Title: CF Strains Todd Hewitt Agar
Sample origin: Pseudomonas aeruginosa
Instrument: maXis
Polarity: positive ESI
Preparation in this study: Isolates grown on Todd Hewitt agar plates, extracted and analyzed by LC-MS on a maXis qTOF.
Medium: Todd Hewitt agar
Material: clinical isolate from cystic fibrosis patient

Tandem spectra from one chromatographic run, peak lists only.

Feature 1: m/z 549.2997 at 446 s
89.058 = 0.12
104.992 = 0.06
123.063 = 0.06
126.063 = 0.07
133.098 = 0.06
135.005 = 0.06
149.020 = 0.13
149.096 = 0.06
155.058 = 0.06
161.098 = 0.06
177.130 = 0.07
185.115 = 0.07
199.096 = 0.07
201.019 = 0.06
233.114 = 0.13
240.879 = 0.07
278.144 = 0.06
283.164 = 0.05
291.236 = 0.08
292.243 = 0.07
304.195 = 0.06
319.109 = 0.10
332.217 = 0.06
379.168 = 1.00
379.235 = 0.08
380.176 = 0.10
380.231 = 0.08
381.173 = 0.08
396.923 = 0.07
417.273 = 0.09
422.172 = 0.06
455.146 = 0.07
465.241 = 0.15
534.341 = 0.07
541.987 = 0.06
549.303 = 0.12

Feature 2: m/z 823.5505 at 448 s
129.053 = 0.09
140.071 = 0.10
176.060 = 0.11
244.089 = 0.08
249.253 = 0.10
339.174 = 0.11
345.183 = 0.14
357.194 = 0.12
358.931 = 0.10
363.366 = 0.09
380.238 = 0.09
381.169 = 0.09
424.139 = 0.10
432.388 = 0.10
438.015 = 0.10
447.447 = 0.12
455.297 = 0.30
455.350 = 0.13
456.306 = 0.20
459.342 = 0.10
463.197 = 0.09
466.270 = 0.10
473.198 = 0.11
474.284 = 0.11
489.245 = 0.08
496.204 = 0.10
521.284 = 0.10
526.266 = 0.09
527.318 = 1.00
528.318 = 0.51
529.321 = 0.10
557.255 = 0.09
563.216 = 0.09
607.290 = 0.09
713.180 = 0.09
821.467 = 0.10

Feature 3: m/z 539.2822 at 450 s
97.062 = 0.11
101.880 = 0.11
105.073 = 0.12
119.081 = 0.11
155.008 = 0.10
165.091 = 0.59
166.090 = 0.10
176.084 = 0.11
179.042 = 0.11
183.101 = 0.50
186.112 = 0.11
217.189 = 0.11
221.076 = 0.12
225.112 = 1.00
227.135 = 0.10
238.110 = 0.13
238.973 = 0.13
243.122 = 0.34
244.123 = 0.10
246.150 = 0.09
250.258 = 0.11
251.140 = 0.11
268.994 = 0.11
285.130 = 0.23
305.224 = 0.10
307.150 = 0.10
319.266 = 0.09
323.146 = 0.12
330.155 = 0.11
339.218 = 0.10
365.107 = 0.12
367.131 = 0.14
418.228 = 0.11
426.258 = 0.10
480.270 = 0.11
539.274 = 0.18

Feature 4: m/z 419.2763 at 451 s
116.067 = 0.08
118.080 = 0.06
127.040 = 0.07
128.079 = 0.09
136.075 = 0.12
142.057 = 0.07
144.071 = 0.09
148.112 = 0.06
163.045 = 0.08
171.055 = 0.08
174.027 = 0.08
187.087 = 0.07
193.056 = 0.07
227.093 = 0.06
233.115 = 0.08
251.099 = 0.09
258.010 = 0.06
260.157 = 0.06
268.120 = 0.06
287.110 = 0.06
293.136 = 0.09
304.157 = 0.06
307.160 = 0.07
308.135 = 0.08
309.128 = 0.09
312.075 = 0.08
312.124 = 0.07
315.194 = 0.11
319.191 = 0.12
326.169 = 0.08
339.951 = 0.09
381.188 = 0.07
406.112 = 0.08
416.380 = 0.06
417.261 = 0.10
419.275 = 1.00

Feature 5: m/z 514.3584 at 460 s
73.064 = 0.19
99.080 = 0.16
117.090 = 1.00
117.119 = 0.16
131.003 = 0.16
134.090 = 0.33
145.037 = 0.17
157.104 = 0.35
169.196 = 0.17
175.129 = 0.25
177.114 = 0.27
186.132 = 0.20
195.148 = 0.20
206.136 = 0.24
216.145 = 0.16
233.174 = 0.52
268.104 = 0.16
281.161 = 0.17
284.158 = 0.18
288.922 = 0.19
290.201 = 0.17
291.227 = 0.18
297.147 = 0.20
313.197 = 0.55
331.211 = 0.37
379.203 = 0.25
381.216 = 0.20
389.248 = 0.53
390.254 = 0.27
447.292 = 0.34
448.294 = 0.34
473.380 = 0.16
495.378 = 0.47
503.310 = 0.19
505.335 = 0.34
512.409 = 0.35

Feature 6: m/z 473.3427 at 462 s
109.065 = 0.07
131.082 = 0.05
147.117 = 0.05
159.131 = 0.04
167.056 = 0.05
177.129 = 0.05
181.048 = 0.06
189.164 = 0.07
201.047 = 0.04
211.063 = 0.06
218.124 = 0.04
221.079 = 0.05
233.127 = 0.05
237.114 = 0.05
245.152 = 0.04
251.174 = 0.05
257.135 = 0.05
266.144 = 0.04
271.948 = 0.04
279.155 = 0.04
281.127 = 0.06
281.184 = 0.05
305.187 = 0.04
320.894 = 0.04
335.220 = 0.05
345.182 = 0.05
346.250 = 0.04
360.128 = 0.04
360.842 = 0.06
400.320 = 0.05
414.260 = 0.05
415.298 = 0.05
432.726 = 0.05
449.216 = 0.05
458.970 = 0.05
473.344 = 1.00

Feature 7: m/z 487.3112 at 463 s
82.947 = 0.12
120.004 = 0.13
168.184 = 0.13
177.088 = 0.22
188.069 = 0.11
193.108 = 0.11
211.077 = 0.11
223.115 = 0.15
223.141 = 0.12
227.138 = 0.12
233.109 = 0.11
244.123 = 0.11
245.125 = 0.20
246.110 = 0.17
254.090 = 0.10
255.207 = 0.11
267.161 = 0.11
271.080 = 0.11
273.119 = 0.28
275.111 = 0.21
276.105 = 0.13
291.130 = 0.47
294.186 = 0.11
306.164 = 0.11
307.208 = 0.12
314.717 = 0.12
327.282 = 0.12
341.316 = 0.16
342.270 = 0.11
357.169 = 0.11
375.186 = 0.67
376.189 = 0.12
385.223 = 0.11
396.162 = 0.11
411.199 = 0.13
487.312 = 1.00

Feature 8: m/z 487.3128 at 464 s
109.133 = 0.19
116.854 = 0.20
160.196 = 0.23
160.909 = 0.21
172.065 = 0.21
177.085 = 0.25
177.122 = 0.40
187.040 = 0.23
197.081 = 0.20
212.130 = 0.22
213.109 = 0.26
223.132 = 0.23
224.089 = 0.19
235.101 = 0.20
245.125 = 0.25
245.169 = 0.42
246.108 = 0.36
246.157 = 0.21
273.121 = 1.00
273.153 = 0.25
274.100 = 0.21
275.138 = 0.28
291.133 = 0.54
292.132 = 0.25
292.262 = 0.20
336.028 = 0.20
357.173 = 0.24
371.236 = 0.22
375.186 = 0.72
377.197 = 0.21
446.807 = 0.21
470.075 = 0.26
477.222 = 0.19
485.334 = 0.34
485.369 = 0.19
487.309 = 0.68

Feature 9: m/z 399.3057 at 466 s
88.046 = 0.14
107.046 = 0.14
107.077 = 0.10
121.064 = 0.13
139.071 = 0.10
141.063 = 0.12
152.028 = 0.14
177.090 = 0.18
205.127 = 0.15
213.196 = 0.14
227.000 = 0.09
240.141 = 0.05
248.980 = 0.08
263.047 = 0.09
271.126 = 0.06
283.249 = 0.11
287.177 = 0.10
293.068 = 0.08
293.695 = 0.08
296.290 = 0.13
297.211 = 0.08
297.317 = 0.11
307.268 = 0.12
311.299 = 0.14
311.323 = 0.07
312.296 = 0.13
313.185 = 0.11
353.325 = 0.06
361.242 = 0.07
384.350 = 0.11
399.306 = 1.00

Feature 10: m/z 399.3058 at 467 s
77.039 = 0.14
84.083 = 0.09
105.069 = 0.12
133.097 = 0.12
135.118 = 0.09
165.086 = 0.10
170.079 = 0.10
170.118 = 0.07
177.095 = 0.11
183.108 = 0.07
206.027 = 0.08
222.904 = 0.11
234.778 = 0.12
235.189 = 0.07
238.193 = 0.08
258.287 = 0.12
287.022 = 0.07
292.225 = 0.11
295.080 = 0.08
296.289 = 0.07
319.049 = 0.08
321.215 = 0.10
331.203 = 0.13
338.310 = 0.11
343.128 = 0.13
355.208 = 0.10
355.271 = 0.10
368.331 = 0.13
369.748 = 0.08
372.402 = 0.10
372.885 = 0.06
382.206 = 0.09
397.230 = 0.17
399.309 = 1.00

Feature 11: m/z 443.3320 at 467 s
102.091 = 0.07
121.060 = 0.06
123.072 = 0.06
123.114 = 0.05
125.062 = 0.07
130.999 = 0.07
135.116 = 0.06
161.131 = 0.06
165.088 = 0.59
168.086 = 0.07
173.945 = 0.05
177.087 = 0.06
180.068 = 0.06
182.124 = 0.06
194.117 = 0.42
195.025 = 0.05
212.124 = 0.10
215.140 = 0.06
223.094 = 0.06
225.133 = 0.06
237.148 = 0.06
258.003 = 0.07
258.099 = 0.06
277.133 = 0.06
283.262 = 0.10
297.213 = 0.06
300.290 = 0.06
325.235 = 0.06
335.293 = 0.06
340.320 = 0.12
384.218 = 0.08
391.315 = 0.08
397.239 = 0.06
425.331 = 0.07
441.450 = 0.06
443.332 = 1.00

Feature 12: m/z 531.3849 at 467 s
103.037 = 0.06
107.081 = 0.06
135.123 = 0.06
136.121 = 0.05
138.068 = 0.06
177.167 = 0.05
182.080 = 0.08
195.038 = 0.05
195.060 = 0.05
201.132 = 0.05
205.130 = 0.07
220.133 = 0.09
225.875 = 0.07
234.147 = 0.07
237.090 = 0.05
239.099 = 0.07
246.149 = 0.06
260.133 = 0.09
262.135 = 0.07
280.086 = 0.06
280.156 = 0.11
285.092 = 0.06
293.169 = 0.06
318.197 = 0.07
339.177 = 0.06
339.210 = 0.06
365.192 = 0.10
367.184 = 0.05
368.068 = 0.06
414.255 = 0.09
463.813 = 0.05
464.160 = 0.05
474.270 = 0.07
476.281 = 0.06
503.345 = 0.07
531.385 = 1.00

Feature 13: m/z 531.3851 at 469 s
83.053 = 0.12
85.026 = 0.08
95.084 = 0.07
97.070 = 0.16
100.078 = 0.08
107.083 = 0.12
111.042 = 0.06
120.089 = 0.08
133.065 = 0.07
154.146 = 0.07
161.133 = 0.12
171.061 = 0.19
171.146 = 0.07
186.115 = 0.08
190.162 = 0.07
190.954 = 0.06
206.162 = 0.07
232.130 = 0.07
242.291 = 0.06
256.257 = 0.07
268.296 = 0.07
293.177 = 0.07
299.000 = 0.09
301.971 = 0.06
302.147 = 0.08
348.897 = 0.07
358.184 = 0.07
365.189 = 0.07
365.240 = 0.07
369.256 = 0.06
376.102 = 0.07
382.226 = 0.07
396.947 = 0.06
424.160 = 0.06
501.038 = 0.07
531.387 = 1.00

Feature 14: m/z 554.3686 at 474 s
102.874 = 0.09
157.104 = 0.13
175.129 = 0.09
199.133 = 0.11
210.151 = 0.09
211.127 = 0.24
233.179 = 0.11
236.163 = 0.12
244.163 = 0.12
264.159 = 0.11
271.156 = 0.09
290.210 = 0.36
291.213 = 0.26
313.201 = 0.17
331.209 = 0.15
357.187 = 0.24
366.194 = 0.11
371.235 = 0.14
376.247 = 0.18
377.246 = 0.15
383.210 = 0.15
386.352 = 0.10
389.247 = 0.35
407.277 = 0.12
447.297 = 0.16
448.293 = 0.14
467.326 = 0.10
493.263 = 0.10
505.323 = 0.14
511.954 = 0.09
529.364 = 0.17
546.332 = 0.10
551.392 = 0.09
551.453 = 0.10
552.358 = 0.12
554.372 = 1.00

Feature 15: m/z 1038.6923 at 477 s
80.948 = 0.04
84.119 = 0.05
297.973 = 0.04
376.246 = 1.00
376.288 = 0.11
377.249 = 0.24
393.193 = 0.04
415.164 = 0.04
664.464 = 0.05
685.432 = 0.19
686.431 = 0.05
687.450 = 0.05

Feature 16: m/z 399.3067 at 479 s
102.054 = 0.09
105.069 = 0.10
121.069 = 0.05
122.112 = 0.06
123.109 = 0.05
130.051 = 0.05
133.104 = 0.07
135.075 = 0.05
151.042 = 0.06
158.125 = 0.05
161.930 = 0.05
165.046 = 0.05
169.983 = 0.06
174.147 = 0.05
174.914 = 0.07
193.111 = 0.06
204.137 = 0.06
233.197 = 0.08
251.133 = 0.05
252.265 = 0.05
254.288 = 0.06
256.293 = 0.06
273.035 = 0.08
277.050 = 0.07
283.266 = 0.05
285.112 = 0.06
289.019 = 0.05
296.300 = 0.05
311.292 = 0.05
315.148 = 0.05
326.240 = 0.05
354.272 = 0.05
366.423 = 0.14
379.304 = 0.05
397.233 = 0.22
399.309 = 1.00

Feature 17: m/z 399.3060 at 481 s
79.056 = 0.06
91.055 = 0.05
125.060 = 0.06
143.084 = 0.04
144.175 = 0.05
145.055 = 0.05
150.061 = 0.07
162.041 = 0.05
167.061 = 0.04
175.156 = 0.04
193.083 = 0.07
194.115 = 0.07
196.019 = 0.06
209.126 = 0.06
216.199 = 0.05
227.152 = 0.05
252.259 = 0.04
254.290 = 0.04
254.312 = 0.05
268.090 = 0.04
283.265 = 0.04
285.110 = 0.05
287.756 = 0.05
288.046 = 0.04
288.127 = 0.05
289.127 = 0.06
290.230 = 0.04
291.104 = 0.05
345.126 = 0.04
356.193 = 0.05
356.377 = 0.04
366.413 = 0.15
379.265 = 0.05
396.364 = 0.06
397.228 = 0.08
399.306 = 1.00

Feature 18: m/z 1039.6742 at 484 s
137.141 = 0.06
278.173 = 0.07
295.227 = 0.06
305.931 = 0.06
326.966 = 0.06
334.962 = 0.06
371.282 = 0.06
375.251 = 0.08
375.284 = 0.10
376.244 = 0.17
376.315 = 0.08
377.231 = 0.07
377.278 = 0.06
377.304 = 0.09
378.244 = 0.08
379.316 = 0.06
381.200 = 0.12
447.207 = 0.07
459.085 = 0.07
495.061 = 0.06
573.034 = 0.07
578.122 = 0.09
597.312 = 0.07
604.876 = 0.07
611.219 = 0.06
655.743 = 0.07
663.493 = 0.07
666.384 = 0.06
685.283 = 0.07
685.436 = 1.00
685.522 = 0.09
686.438 = 0.52
687.443 = 0.20
703.457 = 0.07
803.943 = 0.06
907.015 = 0.07

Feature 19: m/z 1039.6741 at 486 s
151.076 = 0.06
192.035 = 0.06
194.120 = 0.06
314.851 = 0.06
321.232 = 0.06
359.122 = 0.06
376.244 = 0.11
376.312 = 0.11
377.226 = 0.16
377.300 = 0.07
378.197 = 0.07
379.244 = 0.10
379.284 = 0.08
379.319 = 0.07
382.209 = 0.06
392.290 = 0.06
435.049 = 0.06
507.774 = 0.06
555.369 = 0.07
557.357 = 0.06
593.019 = 0.05
598.274 = 0.05
598.337 = 0.06
654.073 = 0.06
684.164 = 0.08
685.431 = 1.00
685.525 = 0.09
686.439 = 0.43
686.584 = 0.06
687.438 = 0.13
688.422 = 0.05
688.471 = 0.06
690.016 = 0.06
705.142 = 0.06
712.488 = 0.07
1035.535 = 0.06

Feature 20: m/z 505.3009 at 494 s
111.081 = 0.06
116.989 = 0.06
118.073 = 0.06
140.074 = 0.08
146.077 = 0.07
157.077 = 0.06
164.074 = 0.08
169.046 = 0.07
181.118 = 0.09
198.085 = 0.08
205.127 = 0.06
210.076 = 0.07
214.080 = 0.07
220.919 = 0.08
226.159 = 0.07
230.065 = 0.07
231.110 = 0.09
239.085 = 0.09
245.124 = 0.09
257.092 = 0.08
260.096 = 0.08
291.098 = 0.08
294.170 = 0.09
299.192 = 0.07
325.202 = 0.08
329.061 = 0.08
333.128 = 0.13
345.356 = 0.08
379.166 = 0.12
386.188 = 0.06
401.299 = 0.07
420.210 = 0.07
457.286 = 0.08
470.412 = 0.06
471.227 = 0.08
505.308 = 1.00

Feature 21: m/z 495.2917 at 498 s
95.084 = 0.11
162.127 = 0.15
167.069 = 0.17
170.043 = 0.11
176.086 = 0.10
185.081 = 1.00
186.084 = 0.12
191.039 = 0.11
218.151 = 0.09
220.096 = 0.12
224.109 = 0.14
224.131 = 0.12
230.204 = 0.11
233.197 = 0.19
241.101 = 0.11
245.834 = 0.09
246.146 = 0.10
247.136 = 0.12
251.089 = 0.15
261.168 = 0.10
267.077 = 0.09
269.098 = 0.11
269.127 = 0.11
307.223 = 0.09
323.148 = 0.09
379.209 = 0.09
380.223 = 0.11
383.165 = 0.18
384.170 = 0.11
413.295 = 0.09
433.364 = 0.11
435.277 = 0.17
441.396 = 0.10
477.197 = 0.10
493.266 = 0.13
495.290 = 0.71

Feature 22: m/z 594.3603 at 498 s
137.063 = 0.15
182.080 = 0.17
183.065 = 0.19
188.149 = 0.13
218.098 = 0.15
222.088 = 0.14
223.109 = 0.16
230.893 = 0.16
239.124 = 0.15
244.129 = 0.17
256.155 = 0.16
271.205 = 0.15
291.842 = 0.17
294.210 = 0.21
298.149 = 0.15
326.197 = 0.13
337.101 = 0.14
340.210 = 0.60
340.273 = 0.14
357.215 = 0.14
362.192 = 0.18
378.229 = 0.21
400.234 = 0.30
402.224 = 0.14
405.200 = 0.14
421.193 = 0.15
422.208 = 0.42
452.335 = 0.15
456.288 = 0.14
479.302 = 0.14
499.526 = 0.14
512.355 = 0.69
534.341 = 0.78
535.339 = 0.45
536.346 = 0.18
594.360 = 1.00

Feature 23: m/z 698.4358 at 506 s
164.929 = 0.07
165.163 = 0.05
191.171 = 0.05
202.106 = 0.05
202.185 = 0.05
217.107 = 0.06
247.880 = 0.06
300.187 = 0.06
301.142 = 0.05
309.102 = 0.06
309.124 = 0.06
309.172 = 0.08
313.228 = 0.05
362.177 = 0.06
368.832 = 0.06
369.164 = 0.06
371.156 = 0.09
380.960 = 0.06
381.223 = 0.05
404.276 = 0.06
413.271 = 0.07
439.204 = 0.05
463.043 = 0.05
479.232 = 0.07
492.284 = 0.05
495.345 = 0.06
509.277 = 0.06
520.259 = 0.05
569.200 = 0.06
585.318 = 0.06
614.360 = 0.05
629.076 = 0.05
634.097 = 0.05
638.417 = 0.13
664.465 = 0.05
698.432 = 1.00

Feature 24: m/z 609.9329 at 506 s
117.090 = 0.59
117.110 = 0.30
118.095 = 0.28
132.100 = 0.28
157.100 = 0.98
171.113 = 0.25
175.131 = 0.82
186.121 = 1.00
204.152 = 0.29
215.144 = 0.66
233.170 = 0.48
235.161 = 0.35
241.237 = 0.24
244.176 = 0.25
273.190 = 0.34
274.189 = 0.32
292.219 = 0.28
331.213 = 0.39
350.260 = 0.24
350.797 = 0.26
389.253 = 0.38
420.255 = 0.24
425.315 = 0.33
426.300 = 0.24
447.288 = 0.68
448.294 = 0.28
490.323 = 0.24
505.326 = 0.60
552.378 = 0.31
556.406 = 0.26
563.375 = 0.75
574.749 = 0.29
606.380 = 0.25
606.893 = 0.25
607.331 = 0.47
608.380 = 0.46

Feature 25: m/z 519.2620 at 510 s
96.045 = 0.11
97.057 = 0.11
107.090 = 0.12
160.111 = 0.11
167.067 = 0.11
175.110 = 0.13
177.087 = 0.23
178.093 = 0.20
194.057 = 0.11
216.191 = 0.12
219.168 = 0.10
231.150 = 0.14
239.130 = 0.11
258.182 = 0.21
267.158 = 0.11
269.225 = 0.10
271.232 = 0.11
299.214 = 0.24
303.203 = 0.14
307.111 = 0.16
318.177 = 0.10
337.131 = 0.12
345.120 = 0.13
345.216 = 0.60
346.221 = 0.11
371.268 = 0.13
386.404 = 0.10
417.383 = 0.11
419.266 = 0.10
460.276 = 0.11
462.269 = 0.10
472.187 = 0.13
516.326 = 0.15
517.347 = 0.17
517.360 = 0.16
519.263 = 1.00

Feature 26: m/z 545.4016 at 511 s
132.099 = 0.08
139.151 = 0.14
163.108 = 0.09
167.106 = 0.09
167.137 = 0.08
185.159 = 0.09
213.159 = 0.09
215.750 = 0.11
221.112 = 0.08
237.102 = 0.10
255.811 = 0.11
267.087 = 0.10
267.126 = 0.15
275.106 = 0.08
282.885 = 0.10
303.215 = 0.08
307.140 = 0.11
311.289 = 0.09
323.183 = 0.11
346.170 = 0.10
371.237 = 0.13
394.373 = 0.08
423.092 = 0.11
434.275 = 0.11
436.220 = 0.11
447.288 = 0.13
455.108 = 0.09
488.296 = 0.08
499.282 = 0.10
501.298 = 0.10
520.332 = 0.08
542.303 = 0.09
543.285 = 0.16
543.410 = 0.10
543.475 = 0.17
545.401 = 1.00

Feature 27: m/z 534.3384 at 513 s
87.046 = 0.02
111.082 = 0.02
119.084 = 0.02
170.107 = 0.02
175.077 = 0.02
197.087 = 0.03
203.102 = 0.02
215.113 = 0.02
220.093 = 0.03
222.108 = 0.11
223.097 = 0.02
233.188 = 0.02
265.117 = 0.02
270.753 = 0.02
279.166 = 0.03
310.198 = 0.02
312.215 = 0.02
335.221 = 0.06
355.406 = 0.02
363.172 = 0.06
366.150 = 0.05
392.286 = 0.02
419.240 = 0.04
422.008 = 0.03
422.213 = 0.30
422.285 = 0.03
423.219 = 0.10
424.225 = 0.04
425.482 = 0.02
474.282 = 0.03
475.296 = 0.05
478.274 = 0.07
479.282 = 0.02
497.283 = 0.02
515.346 = 0.02
534.337 = 1.00

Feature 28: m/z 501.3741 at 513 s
95.052 = 0.08
115.972 = 0.07
140.907 = 0.09
141.054 = 0.07
147.081 = 0.08
149.057 = 0.08
153.088 = 0.08
161.058 = 0.09
165.058 = 0.06
169.046 = 0.12
179.066 = 0.11
181.077 = 0.09
185.118 = 0.07
193.045 = 0.07
195.067 = 0.12
197.082 = 0.12
199.096 = 0.06
202.046 = 0.06
204.131 = 0.06
220.181 = 0.06
222.047 = 0.06
223.059 = 0.06
239.052 = 0.07
261.244 = 0.07
290.112 = 0.06
323.156 = 0.07
336.962 = 0.06
338.251 = 0.07
353.101 = 0.06
375.184 = 0.08
381.327 = 0.07
385.243 = 0.07
400.252 = 0.07
463.410 = 0.07
482.343 = 0.07
501.374 = 1.00

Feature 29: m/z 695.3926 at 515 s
109.063 = 0.17
111.042 = 0.11
123.114 = 0.11
136.072 = 0.13
144.076 = 0.18
149.128 = 0.12
151.071 = 0.11
194.110 = 0.13
198.046 = 0.13
210.108 = 0.16
213.104 = 0.14
240.250 = 0.13
251.095 = 0.11
305.143 = 0.11
311.114 = 0.13
333.283 = 0.13
337.123 = 0.12
340.332 = 0.11
345.005 = 0.12
384.190 = 0.15
402.180 = 0.14
448.276 = 0.12
489.254 = 0.13
520.295 = 0.11
523.251 = 0.12
525.204 = 0.11
537.213 = 0.12
551.496 = 0.23
609.373 = 0.12
647.310 = 0.11
650.419 = 0.14
665.477 = 0.17
669.174 = 0.11
679.431 = 0.14
693.379 = 0.12
695.391 = 1.00

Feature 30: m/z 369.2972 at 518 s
67.969 = 0.04
82.070 = 0.03
95.083 = 0.05
123.116 = 0.05
135.119 = 0.03
147.122 = 0.05
183.179 = 0.04
186.093 = 0.04
187.092 = 0.05
192.228 = 0.03
195.114 = 0.03
197.059 = 0.03
207.113 = 0.04
231.105 = 0.02
236.127 = 0.02
246.808 = 0.04
249.172 = 0.04
254.884 = 0.03
260.133 = 0.06
263.221 = 0.03
275.079 = 0.04
296.366 = 0.03
298.210 = 0.03
324.326 = 0.31
325.336 = 0.04
339.734 = 0.03
340.321 = 0.03
350.016 = 0.02
353.319 = 0.05
354.332 = 0.03
354.396 = 0.04
354.800 = 0.03
367.097 = 0.04
367.245 = 0.04
369.298 = 1.00

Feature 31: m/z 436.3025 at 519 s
89.056 = 0.13
115.041 = 0.11
123.116 = 0.11
125.107 = 0.10
127.038 = 0.12
177.056 = 0.09
183.149 = 0.08
184.067 = 0.10
200.864 = 0.15
206.062 = 0.16
212.052 = 0.26
222.871 = 0.16
229.003 = 0.10
236.267 = 0.06
251.149 = 0.12
266.139 = 0.12
269.809 = 0.10
271.022 = 0.08
276.214 = 0.08
278.141 = 0.13
278.174 = 0.12
285.778 = 0.07
289.219 = 0.09
293.134 = 0.10
296.184 = 0.12
303.118 = 0.08
324.177 = 0.58
325.183 = 0.24
326.187 = 0.07
334.119 = 0.06
336.335 = 0.12
369.290 = 0.08
380.316 = 0.10
399.259 = 0.10
430.064 = 0.07
436.303 = 1.00

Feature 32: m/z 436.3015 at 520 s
116.032 = 0.12
132.099 = 0.11
139.071 = 0.16
156.087 = 0.08
171.086 = 0.10
181.099 = 0.10
185.881 = 0.09
189.162 = 0.12
191.204 = 0.15
202.949 = 0.12
212.051 = 0.21
217.121 = 0.12
217.206 = 0.12
248.202 = 0.15
253.983 = 0.09
254.966 = 0.16
267.278 = 0.08
296.191 = 0.10
298.347 = 0.11
312.039 = 0.10
320.175 = 0.11
321.211 = 0.08
323.342 = 0.07
324.173 = 0.45
325.169 = 0.08
355.327 = 0.13
369.350 = 0.08
374.164 = 0.09
374.280 = 0.09
376.965 = 0.11
394.242 = 0.06
416.927 = 0.07
432.098 = 0.08
433.529 = 0.10
434.315 = 0.07
436.300 = 1.00

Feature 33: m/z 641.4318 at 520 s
99.078 = 0.09
111.130 = 0.11
117.093 = 0.10
130.160 = 0.09
157.103 = 0.10
157.118 = 0.12
166.092 = 0.10
186.126 = 0.28
197.045 = 0.12
206.139 = 0.23
215.157 = 0.11
217.189 = 0.10
219.171 = 0.10
221.135 = 0.09
235.165 = 0.12
242.285 = 0.10
244.167 = 0.24
273.188 = 0.10
296.194 = 0.09
301.704 = 0.09
302.198 = 0.09
302.706 = 0.09
313.210 = 0.09
329.184 = 0.10
329.213 = 0.10
331.207 = 0.13
360.243 = 0.10
371.244 = 0.10
380.168 = 0.10
389.245 = 0.14
415.253 = 0.09
512.345 = 0.14
525.199 = 0.10
554.400 = 0.11
604.607 = 0.09
641.430 = 1.00

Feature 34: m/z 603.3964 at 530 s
103.043 = 0.07
195.099 = 0.07
213.077 = 0.07
221.080 = 0.09
223.142 = 0.09
239.094 = 0.12
246.153 = 0.08
251.141 = 0.09
252.125 = 0.10
269.153 = 0.14
279.207 = 0.12
301.195 = 0.09
306.126 = 0.08
306.201 = 0.09
325.209 = 0.30
326.219 = 0.10
333.139 = 0.08
361.211 = 0.14
361.288 = 0.07
381.273 = 0.11
387.259 = 0.13
388.266 = 0.09
390.188 = 0.09
408.206 = 0.07
409.269 = 0.26
431.246 = 0.11
491.270 = 0.13
492.272 = 0.11
521.391 = 0.23
521.459 = 0.08
522.408 = 0.09
543.373 = 0.34
544.378 = 0.11
547.342 = 0.07
601.379 = 0.08
603.397 = 1.00

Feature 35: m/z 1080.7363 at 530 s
416.276 = 0.09
418.291 = 1.00
419.294 = 0.26
420.297 = 0.05
603.395 = 0.10
685.433 = 0.17
686.436 = 0.07

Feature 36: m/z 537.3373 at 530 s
80.903 = 0.14
110.097 = 0.14
141.070 = 0.12
149.062 = 0.12
163.121 = 0.16
167.069 = 0.16
178.086 = 0.12
181.086 = 0.12
182.834 = 0.13
189.159 = 0.12
190.119 = 0.22
213.073 = 0.14
213.101 = 0.13
226.117 = 0.14
230.147 = 0.13
250.133 = 0.13
255.229 = 0.14
256.264 = 0.14
282.258 = 0.12
283.275 = 0.15
286.143 = 0.19
311.067 = 0.12
318.208 = 0.15
364.192 = 0.13
365.186 = 0.15
371.152 = 0.14
388.202 = 0.13
425.215 = 0.41
425.290 = 0.18
426.215 = 0.18
476.326 = 0.12
477.317 = 0.25
478.320 = 0.14
478.357 = 0.13
497.244 = 0.14
537.337 = 1.00

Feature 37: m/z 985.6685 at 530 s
325.269 = 0.07
502.313 = 0.11
503.317 = 0.05
504.329 = 1.00
505.332 = 0.18
506.331 = 0.14
563.507 = 0.05
590.363 = 0.12
685.433 = 0.11

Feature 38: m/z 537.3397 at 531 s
133.091 = 0.14
144.074 = 0.14
149.072 = 0.15
151.035 = 0.13
158.934 = 0.17
164.072 = 0.12
167.075 = 0.18
168.063 = 0.11
193.062 = 0.11
206.065 = 0.11
213.079 = 0.30
229.117 = 0.15
237.914 = 0.12
240.136 = 0.11
247.168 = 0.13
249.122 = 0.15
263.199 = 0.11
264.152 = 0.12
282.276 = 0.12
286.139 = 0.10
289.903 = 0.16
297.072 = 0.12
307.112 = 0.11
308.109 = 0.13
312.086 = 0.10
372.161 = 0.12
405.193 = 0.11
405.237 = 0.11
411.209 = 0.12
423.197 = 0.14
425.208 = 0.19
435.217 = 0.11
477.321 = 0.37
478.324 = 0.11
535.315 = 0.43
537.338 = 1.00

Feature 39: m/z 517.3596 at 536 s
118.119 = 0.08
133.109 = 0.08
149.058 = 0.12
151.061 = 0.08
161.066 = 0.10
166.054 = 0.08
167.067 = 0.08
193.050 = 0.10
193.079 = 0.15
207.062 = 0.08
213.074 = 0.13
219.107 = 0.08
220.137 = 0.09
225.076 = 0.08
247.100 = 0.14
256.132 = 0.08
266.135 = 0.09
275.172 = 0.24
276.156 = 0.11
282.180 = 0.08
294.125 = 0.10
303.170 = 0.20
304.147 = 0.12
321.178 = 0.16
344.234 = 0.09
360.227 = 0.09
377.298 = 0.08
388.336 = 0.08
404.196 = 0.10
405.236 = 0.42
405.310 = 0.09
406.234 = 0.20
461.321 = 0.08
490.341 = 0.09
515.386 = 0.31
517.356 = 1.00

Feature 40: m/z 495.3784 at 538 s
87.047 = 0.17
90.876 = 0.19
93.074 = 0.16
96.093 = 0.16
107.049 = 0.21
117.090 = 0.20
137.105 = 0.21
149.063 = 0.16
151.122 = 0.44
162.088 = 0.23
163.108 = 0.19
175.110 = 0.16
179.118 = 0.18
197.126 = 0.26
202.122 = 0.29
219.181 = 0.23
220.133 = 0.32
223.095 = 0.19
225.121 = 0.71
226.122 = 0.18
234.109 = 0.38
236.162 = 0.30
253.192 = 1.00
281.186 = 0.51
283.265 = 0.25
299.193 = 0.61
309.255 = 0.34
310.250 = 0.17
335.216 = 0.46
337.254 = 0.22
380.208 = 0.17
411.320 = 0.72
412.328 = 0.24
412.390 = 0.17
440.110 = 0.16
493.326 = 0.35
